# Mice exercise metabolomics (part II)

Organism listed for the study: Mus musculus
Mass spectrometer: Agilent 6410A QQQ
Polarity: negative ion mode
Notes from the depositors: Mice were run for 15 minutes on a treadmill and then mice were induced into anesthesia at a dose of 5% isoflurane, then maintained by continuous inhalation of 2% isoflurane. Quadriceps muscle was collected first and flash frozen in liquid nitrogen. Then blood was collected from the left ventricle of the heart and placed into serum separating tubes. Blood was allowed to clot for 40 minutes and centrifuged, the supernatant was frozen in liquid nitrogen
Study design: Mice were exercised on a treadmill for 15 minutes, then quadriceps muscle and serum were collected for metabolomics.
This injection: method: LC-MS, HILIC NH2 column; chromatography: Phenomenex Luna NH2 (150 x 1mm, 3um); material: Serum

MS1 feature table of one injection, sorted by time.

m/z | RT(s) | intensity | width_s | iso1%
155.073 | 722 | 1.4e3 | 23 | -
176.934 | 724 | 1.8e3 | 9 | -
171.108 | 724 | 1.3e3 | 35 | -
195.911 | 726 | 1.5e3 | 14 | -
155.076 | 727 | 1.4e3 | 12 | -
449.289 | 728 | 1.7e3 | 20 | -
272.889 | 730 | 1.9e3 | 13 | -
475.300 | 731 | 1.5e3 | 10 | -
254.913 | 731 | 1.4e3 | 127 | -
192.074 | 732 | 1.6e3 | 9 | -
165.037 | 732 | 1.6e3 | 7 | -
234.933 | 733 | 1.6e3 | 21 | -
259.124 | 733 | 1.6e3 | 31 | -
284.274 | 733 | 1.2e3 | 99 | -
449.284 | 734 | 1.7e3 | 10 | -
135.035 | 734 | 1.2e3 | 19 | -
275.116 | 735 | 1.6e3 | 5 | -
274.066 | 735 | 1.4e3 | 43 | -
195.037 | 737 | 1.3e3 | 13 | -
416.275 | 738 | 1.5e3 | 14 | -
475.296 | 741 | 1.4e3 | 12 | -
294.897 | 741 | 1.2e3 | 11 | -
310.909 | 742 | 1.7e3 | 15 | -
176.930 | 743 | 1.5e3 | 7 | -
361.190 | 743 | 1.4e3 | 24 | -
404.235 | 743 | 1.3e3 | 11 | -
447.272 | 744 | 2.0e3 | 62 | -
197.002 | 744 | 1.9e3 | 44 | -
275.121 | 745 | 1.6e3 | 21 | -
195.915 | 746 | 1.8e3 | 22 | -
271.101 | 746 | 1.6e3 | 11 | -
241.224 | 746 | 1.6e3 | 17 | -
231.093 | 746 | 1.2e3 | 10 | -
176.934 | 747 | 1.6e3 | 10 | -
215.097 | 747 | 1.5e3 | 15 | -
165.036 | 747 | 1.3e3 | 9 | -
185.090 | 747 | 1.2e3 | 10 | -
416.274 | 748 | 1.7e3 | 72 | -
188.945 | 748 | 1.7e3 | 14 | -
273.132 | 749 | 1.4e3 | 13 | -
